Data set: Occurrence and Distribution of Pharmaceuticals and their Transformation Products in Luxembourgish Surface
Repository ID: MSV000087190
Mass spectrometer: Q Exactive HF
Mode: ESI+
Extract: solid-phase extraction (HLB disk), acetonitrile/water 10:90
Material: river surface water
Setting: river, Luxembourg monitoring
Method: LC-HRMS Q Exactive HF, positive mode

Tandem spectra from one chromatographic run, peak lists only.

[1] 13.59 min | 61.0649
61.0109 -- 100.0
61.0399 -- 19.5
61.0650 -- 66.9
61.0843 -- 10.2

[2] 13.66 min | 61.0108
61.0109 -- 100.0
61.0399 -- 17.9
61.0650 -- 56.6
61.0843 -- 10.1

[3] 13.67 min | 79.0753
61.0108 -- 35.1
62.0186 -- 8.0
62.9901 -- 3.5
63.9978 -- 100.0

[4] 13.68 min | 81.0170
63.0066 -- 21.5
64.0144 -- 5.1
64.9859 -- 2.2
65.9937 -- 59.0
79.0543 -- 2.2
81.0171 -- 100.0

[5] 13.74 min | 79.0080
61.0108 -- 35.2
62.0186 -- 8.5
62.9901 -- 3.7
63.9978 -- 100.0

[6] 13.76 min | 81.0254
63.0066 -- 36.6
64.0145 -- 8.9
64.9859 -- 3.5
65.9937 -- 100.0
79.0543 -- 4.0

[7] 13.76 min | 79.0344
61.0108 -- 34.7
62.0186 -- 8.7
62.9901 -- 3.7
63.9979 -- 100.0

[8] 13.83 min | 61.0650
61.0109 -- 100.0
61.0398 -- 23.8
61.0650 -- 72.9
61.0843 -- 11.0

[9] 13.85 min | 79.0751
61.0108 -- 35.3
62.0186 -- 8.5
62.9901 -- 3.7
63.9978 -- 100.0

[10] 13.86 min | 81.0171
63.0066 -- 20.8
64.0144 -- 4.9
64.9858 -- 1.9
65.9936 -- 57.0
79.0543 -- 2.4
81.0171 -- 100.0

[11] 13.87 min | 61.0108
61.0109 -- 100.0
61.0399 -- 24.3
61.0650 -- 86.9
61.0843 -- 11.5

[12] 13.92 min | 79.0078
61.0108 -- 34.6
62.0186 -- 8.7
62.9901 -- 3.6
63.9979 -- 100.0

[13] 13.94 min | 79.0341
61.0108 -- 34.4
62.0187 -- 8.6
62.9901 -- 3.7
63.9979 -- 100.0

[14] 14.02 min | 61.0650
61.0109 -- 100.0
61.0399 -- 24.0
61.0650 -- 76.0
61.0843 -- 10.7

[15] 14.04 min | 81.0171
63.0066 -- 21.0
64.0144 -- 5.0
64.9859 -- 2.1
65.9937 -- 58.9
79.0543 -- 2.6
81.0171 -- 100.0

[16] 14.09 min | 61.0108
61.0109 -- 100.0
61.0399 -- 24.0
61.0650 -- 76.9
61.0843 -- 10.7

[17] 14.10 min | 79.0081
61.0108 -- 34.3
62.0186 -- 8.4
62.9901 -- 3.3
63.9978 -- 100.0

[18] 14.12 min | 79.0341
61.0108 -- 34.1
62.0186 -- 8.2
62.9901 -- 3.5
63.9978 -- 100.0

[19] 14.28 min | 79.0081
61.0108 -- 34.5
62.0186 -- 8.5
62.9901 -- 3.7
63.9978 -- 100.0

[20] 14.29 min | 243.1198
180.0631 -- 100.0
197.0897 -- 29.5
243.1204 -- 15.3

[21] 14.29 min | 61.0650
61.0109 -- 97.0
61.0399 -- 26.4
61.0650 -- 100.0
61.0872 -- 0.5

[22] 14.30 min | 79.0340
61.0108 -- 34.8
62.0186 -- 8.6
62.9901 -- 3.8
63.9979 -- 100.0

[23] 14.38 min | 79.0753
61.0108 -- 35.1
62.0187 -- 8.6
62.9901 -- 3.6
63.9979 -- 100.0

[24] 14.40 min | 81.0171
63.0066 -- 20.4
64.0145 -- 5.0
64.9859 -- 2.1
65.9937 -- 57.9
79.0543 -- 2.7
81.0171 -- 100.0

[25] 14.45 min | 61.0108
61.0109 -- 94.5
61.0399 -- 27.0
61.0650 -- 100.0

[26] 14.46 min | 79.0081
61.0108 -- 33.7
62.0186 -- 8.5
62.9901 -- 3.6
63.9979 -- 100.0

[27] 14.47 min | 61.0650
61.0109 -- 100.0
61.0399 -- 29.0
61.0650 -- 97.8
61.0872 -- 0.6

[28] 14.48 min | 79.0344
61.0108 -- 34.6
62.0187 -- 8.4
62.9901 -- 3.6
63.9979 -- 100.0

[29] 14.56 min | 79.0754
61.0108 -- 35.0
62.0186 -- 8.5
62.9901 -- 3.5
63.9979 -- 100.0

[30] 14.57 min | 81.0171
63.0066 -- 20.7
64.0145 -- 5.2
64.9859 -- 2.1
65.9937 -- 58.1
79.0543 -- 2.7
81.0171 -- 100.0

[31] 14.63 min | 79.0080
61.0108 -- 34.9
62.0187 -- 8.0
62.9901 -- 3.8
63.9979 -- 100.0

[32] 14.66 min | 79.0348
61.0108 -- 34.1
62.0186 -- 8.2
62.9901 -- 3.8
63.9979 -- 100.0

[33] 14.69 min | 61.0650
61.0109 -- 78.3
61.0399 -- 21.2
61.0650 -- 100.0

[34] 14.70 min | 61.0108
61.0109 -- 89.5
61.0399 -- 23.8
61.0650 -- 100.0
61.0872 -- 0.8

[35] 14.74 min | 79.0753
61.0108 -- 34.9
62.0186 -- 8.5
62.9901 -- 3.7
63.9979 -- 100.0

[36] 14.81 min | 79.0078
61.0108 -- 34.3
62.0187 -- 8.6
62.9901 -- 3.7
63.9979 -- 100.0

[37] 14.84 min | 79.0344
61.0108 -- 34.7
62.0186 -- 8.2
62.9901 -- 3.8
63.9979 -- 100.0

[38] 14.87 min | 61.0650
61.0109 -- 100.0
61.0399 -- 23.3
61.0650 -- 85.1
61.0872 -- 0.5

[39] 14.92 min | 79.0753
61.0108 -- 33.4
62.0187 -- 8.1
62.9901 -- 3.7
63.9979 -- 100.0

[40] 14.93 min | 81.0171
63.0066 -- 20.9
64.0144 -- 4.9
64.9859 -- 2.0
65.9937 -- 57.2
79.0543 -- 2.7
81.0171 -- 100.0

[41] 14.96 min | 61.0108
61.0109 -- 82.1
61.0399 -- 22.4
61.0650 -- 100.0

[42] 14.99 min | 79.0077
61.0108 -- 34.0
62.0186 -- 8.4
62.9900 -- 3.6
63.9978 -- 100.0

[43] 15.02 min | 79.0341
61.0108 -- 35.5
62.0186 -- 8.9
62.9901 -- 3.8
63.9978 -- 100.0

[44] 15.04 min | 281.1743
107.0857 -- 13.9
109.0649 -- 11.9
109.1012 -- 12.9
123.0805 -- 12.2
125.0961 -- 9.4
135.0805 -- 12.0
137.0962 -- 100.0
159.1169 -- 15.3
161.0960 -- 9.6
175.1121 -- 10.3
177.1275 -- 20.5
193.1589 -- 24.9
217.1228 -- 10.4
217.1587 -- 30.9
221.1170 -- 9.1
227.1434 -- 17.9
235.1324 -- 16.9
235.1691 -- 30.9
245.1536 -- 92.3
263.1265 -- 19.7
263.1641 -- 15.9
281.1725 -- 65.2

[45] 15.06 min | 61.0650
61.0109 -- 87.7
61.0398 -- 22.5
61.0650 -- 100.0

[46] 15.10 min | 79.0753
61.0108 -- 35.7
62.0186 -- 8.3
62.9901 -- 3.8
63.9979 -- 100.0

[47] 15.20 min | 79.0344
61.0108 -- 34.3
62.0186 -- 8.7
62.9901 -- 3.8
63.9978 -- 100.0

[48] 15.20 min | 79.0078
61.0108 -- 34.7
62.0187 -- 8.0
62.9901 -- 3.6
63.9979 -- 100.0

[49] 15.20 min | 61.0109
61.0109 -- 85.4
61.0399 -- 19.8
61.0650 -- 100.0

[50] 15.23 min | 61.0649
61.0109 -- 92.3
61.0399 -- 22.1
61.0650 -- 100.0

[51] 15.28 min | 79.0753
61.0108 -- 35.2
62.0186 -- 8.3
62.9901 -- 3.6
63.9979 -- 100.0

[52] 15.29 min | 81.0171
63.0066 -- 21.4
64.0144 -- 5.2
64.9858 -- 2.1
65.9937 -- 59.9
79.0543 -- 2.7
81.0171 -- 100.0

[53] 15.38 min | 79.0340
61.0108 -- 35.0
62.0187 -- 8.1
62.9901 -- 3.6
63.9979 -- 100.0

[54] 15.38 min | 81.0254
63.0066 -- 37.3
64.0144 -- 8.5
64.9858 -- 3.4
65.9936 -- 100.0
79.0543 -- 4.5

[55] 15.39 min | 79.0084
61.0108 -- 35.2
62.0186 -- 8.5
62.9901 -- 3.7
63.9978 -- 100.0

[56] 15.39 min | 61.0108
61.0109 -- 93.2
61.0399 -- 23.0
61.0650 -- 100.0
61.0872 -- 0.6

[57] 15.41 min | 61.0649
61.0109 -- 89.2
61.0399 -- 19.1
61.0650 -- 100.0
61.0872 -- 0.6

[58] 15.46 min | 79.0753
61.0108 -- 34.8
62.0186 -- 8.2
62.9901 -- 3.7
63.9978 -- 100.0

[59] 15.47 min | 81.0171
63.0066 -- 20.9
64.0144 -- 4.6
64.9858 -- 2.0
65.9936 -- 56.1
79.0543 -- 2.1
81.0171 -- 100.0

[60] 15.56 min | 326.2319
81.0699 -- 7.9
95.0856 -- 11.1
107.0857 -- 6.9
109.1014 -- 6.9
111.0805 -- 10.7
119.0858 -- 5.5
121.1013 -- 7.3
123.0805 -- 20.3
125.0962 -- 8.2
127.0756 -- 7.2
135.0806 -- 5.3
137.0964 -- 5.4
149.0963 -- 6.0
170.1179 -- 9.8
179.1067 -- 6.4
184.1337 -- 6.8
205.1224 -- 6.4
273.1851 -- 13.0
290.2112 -- 6.1
291.1956 -- 35.8
309.2063 -- 6.2
326.2305 -- 100.0

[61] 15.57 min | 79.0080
61.0108 -- 34.5
62.0186 -- 8.1
62.9901 -- 3.6
63.9979 -- 100.0

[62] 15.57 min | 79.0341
61.0109 -- 33.7
62.0187 -- 8.4
62.9901 -- 3.5
63.9979 -- 100.0

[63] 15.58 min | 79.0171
61.0108 -- 34.9
62.0186 -- 8.2
62.9901 -- 3.6
63.9978 -- 100.0
